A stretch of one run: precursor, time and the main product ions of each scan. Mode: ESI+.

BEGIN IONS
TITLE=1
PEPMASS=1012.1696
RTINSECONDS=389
186.076 13
197.046 8
204.086 33
230.112 13
245.111 100
246.114 17
274.092 98
275.094 14
292.101 56
495.175 12
583.326 27
584.324 9
827.426 21
828.425 18
END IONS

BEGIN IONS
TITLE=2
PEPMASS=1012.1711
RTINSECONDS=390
204.084 40
230.111 8
244.126 8
245.112 95
246.116 12
274.091 100
275.094 18
292.102 58
293.103 11
495.184 13
583.323 25
584.324 8
827.425 21
828.429 7
END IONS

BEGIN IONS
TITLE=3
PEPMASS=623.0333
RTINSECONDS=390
289.943 5
331.954 12
351.957 7
393.968 20
413.976 13
415.969 11
455.986 18
457.980 7
475.993 19
477.987 27
540.006 90
541.008 13
558.014 30
623.032 100
END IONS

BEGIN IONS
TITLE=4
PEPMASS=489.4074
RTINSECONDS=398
368.293 1
369.279 3
370.278 1
426.340 7
427.342 2
444.348 100
445.352 34
446.352 8
447.352 1
489.407 33
END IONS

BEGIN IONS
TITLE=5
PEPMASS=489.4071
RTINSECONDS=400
96.994 1
147.046 1
173.063 1
351.272 1
369.284 2
426.339 8
427.343 3
444.349 100
445.353 36
446.353 7
489.408 36
END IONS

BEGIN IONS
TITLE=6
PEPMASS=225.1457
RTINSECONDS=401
114.041 11
149.094 12
155.022 12
162.970 14
169.033 47
190.999 77
192.000 21
195.000 11
207.030 100
208.030 33
209.011 82
210.010 12
211.009 47
216.965 11
END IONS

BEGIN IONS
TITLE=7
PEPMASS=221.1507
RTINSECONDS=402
97.051 5
109.075 5
111.045 5
169.036 8
171.011 7
177.089 5
178.120 8
191.001 44
198.985 5
207.031 100
208.031 7
209.010 41
214.985 12
217.005 6
END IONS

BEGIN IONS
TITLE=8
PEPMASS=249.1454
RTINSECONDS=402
95.049 39
105.071 38
109.065 39
121.087 100
122.088 40
157.107 37
180.996 42
196.924 36
216.043 41
220.022 36
228.997 53
231.083 44
END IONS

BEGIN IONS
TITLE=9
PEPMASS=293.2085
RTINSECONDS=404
110.097 69
112.081 45
115.964 52
133.100 69
139.072 49
193.131 44
201.167 47
207.148 51
239.158 60
277.218 48
291.149 43
291.194 54
291.283 100
293.209 94
END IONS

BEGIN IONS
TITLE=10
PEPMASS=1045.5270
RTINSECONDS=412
167.034 12
204.086 47
229.155 13
244.130 15
245.114 17
274.092 100
275.096 23
292.101 76
344.181 83
345.187 20
495.185 15
583.320 20
926.489 20
927.502 21
END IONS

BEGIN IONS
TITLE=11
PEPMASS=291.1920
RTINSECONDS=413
98.976 44
105.068 50
127.111 44
129.071 50
135.121 47
136.067 43
139.118 45
146.063 43
147.083 44
150.132 64
151.111 51
205.119 49
209.150 61
291.194 100
END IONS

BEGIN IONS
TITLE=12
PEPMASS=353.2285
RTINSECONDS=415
115.003 12
115.053 9
119.052 22
133.060 9
149.058 15
157.106 9
177.089 12
193.080 11
205.120 12
265.180 9
275.203 10
279.154 12
351.217 18
353.227 100
END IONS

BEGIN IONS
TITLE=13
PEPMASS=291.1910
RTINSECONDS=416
96.080 51
99.080 53
103.050 48
116.987 46
121.098 62
137.097 100
151.075 62
163.089 55
164.154 49
171.103 52
213.136 52
219.052 56
235.167 57
289.127 45
END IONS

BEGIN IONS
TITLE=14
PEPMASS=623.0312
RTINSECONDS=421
331.954 14
351.960 11
353.950 8
393.967 20
413.978 9
415.971 18
455.986 22
457.979 6
475.990 26
477.988 42
540.004 100
541.009 15
558.016 42
623.032 89
END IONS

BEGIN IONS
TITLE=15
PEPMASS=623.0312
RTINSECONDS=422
331.953 11
335.219 7
351.961 8
393.970 23
395.966 6
413.975 18
415.968 15
455.988 25
475.993 17
477.992 38
540.005 97
541.012 9
558.016 37
623.031 100
END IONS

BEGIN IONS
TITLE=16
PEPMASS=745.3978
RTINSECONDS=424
215.138 100
216.139 12
229.155 30
230.110 14
244.128 19
283.130 19
409.252 13
411.186 39
481.235 15
497.240 14
525.230 38
594.325 13
638.310 23
638.349 26
END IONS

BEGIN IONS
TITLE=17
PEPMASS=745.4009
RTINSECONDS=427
215.138 100
229.155 23
230.119 13
244.125 19
245.110 15
283.132 16
411.189 36
481.242 11
497.241 20
525.227 39
594.330 13
620.331 12
638.343 26
639.362 12
END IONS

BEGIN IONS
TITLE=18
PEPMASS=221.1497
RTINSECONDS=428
95.084 34
97.002 42
103.057 51
131.978 37
132.963 27
149.097 41
156.067 29
161.008 27
163.052 40
163.120 27
178.069 28
190.997 32
207.030 82
209.007 100
END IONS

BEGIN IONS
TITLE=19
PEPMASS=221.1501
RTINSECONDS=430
105.069 42
107.011 44
109.100 45
131.003 50
135.065 55
165.098 52
165.127 44
175.951 45
191.003 100
193.998 43
207.025 100
209.009 61
END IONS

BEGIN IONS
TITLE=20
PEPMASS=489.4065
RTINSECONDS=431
95.086 2
103.123 2
170.061 2
173.061 2
232.993 2
368.296 3
369.281 3
426.336 7
427.341 4
444.349 100
445.352 31
446.349 12
471.396 4
489.407 43
END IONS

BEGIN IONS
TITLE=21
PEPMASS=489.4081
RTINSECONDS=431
103.122 2
173.059 2
185.063 1
197.101 1
233.004 1
369.280 7
387.290 2
426.338 13
427.345 4
444.349 100
445.352 32
446.350 9
471.397 2
489.408 28
END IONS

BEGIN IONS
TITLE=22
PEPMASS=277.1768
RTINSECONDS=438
100.938 47
105.068 56
107.047 66
121.088 73
121.103 78
129.067 65
139.993 79
144.090 49
156.079 91
184.066 84
202.086 100
219.058 60
221.191 62
277.175 58
END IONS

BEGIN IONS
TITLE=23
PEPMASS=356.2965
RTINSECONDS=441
96.994 27
99.026 14
101.040 14
115.056 17
119.050 100
133.065 67
137.062 28
147.084 40
149.061 41
151.075 30
165.094 14
227.182 16
315.269 16
354.234 28
END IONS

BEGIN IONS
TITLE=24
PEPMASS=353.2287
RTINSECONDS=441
97.048 8
119.051 30
133.066 22
136.049 6
137.061 14
149.061 9
151.080 6
179.069 6
251.126 6
263.161 6
305.174 6
315.275 7
351.206 10
353.229 100
END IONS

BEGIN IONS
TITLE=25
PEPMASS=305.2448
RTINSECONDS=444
97.058 64
111.081 100
127.035 58
131.086 76
141.124 80
142.050 60
157.067 54
160.083 51
173.106 61
191.054 54
197.070 53
200.030 53
207.173 66
229.139 59
END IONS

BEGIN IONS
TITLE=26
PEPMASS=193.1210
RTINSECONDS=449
107.047 35
109.063 100
110.068 18
121.064 20
123.966 7
135.040 12
137.059 64
138.063 8
149.058 6
163.074 13
164.039 7
171.016 14
177.089 19
193.122 87
END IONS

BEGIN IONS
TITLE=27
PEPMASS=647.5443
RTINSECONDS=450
142.982 28
158.975 60
174.972 100
192.982 30
229.156 15
319.225 28
321.244 25
333.202 32
335.217 56
349.199 15
351.208 15
395.262 66
396.258 14
647.548 39
END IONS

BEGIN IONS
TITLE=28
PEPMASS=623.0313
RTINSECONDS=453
321.242 10
331.953 11
335.222 9
393.970 17
413.979 11
415.970 15
455.988 20
457.985 9
475.993 23
477.990 54
540.006 100
541.006 11
558.016 35
623.033 100
END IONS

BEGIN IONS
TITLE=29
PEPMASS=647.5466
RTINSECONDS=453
142.984 18
158.979 52
174.971 100
175.970 19
176.987 16
192.984 18
319.222 26
321.240 30
333.201 19
335.219 53
351.212 23
395.260 61
396.265 19
647.545 20
END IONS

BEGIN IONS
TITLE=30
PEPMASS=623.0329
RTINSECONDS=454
321.237 11
331.952 8
335.218 10
337.238 10
393.969 21
413.975 16
415.969 16
455.987 15
475.993 22
477.988 35
540.007 88
541.008 7
558.017 28
623.032 100
END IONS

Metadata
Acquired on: maXis
Study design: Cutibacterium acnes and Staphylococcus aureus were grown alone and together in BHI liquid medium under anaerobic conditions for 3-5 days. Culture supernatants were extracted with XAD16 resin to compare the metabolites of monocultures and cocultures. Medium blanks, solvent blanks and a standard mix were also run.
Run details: method: C18 reversed phase, ESI positive, maXis Q-TOF; run type: blank
Data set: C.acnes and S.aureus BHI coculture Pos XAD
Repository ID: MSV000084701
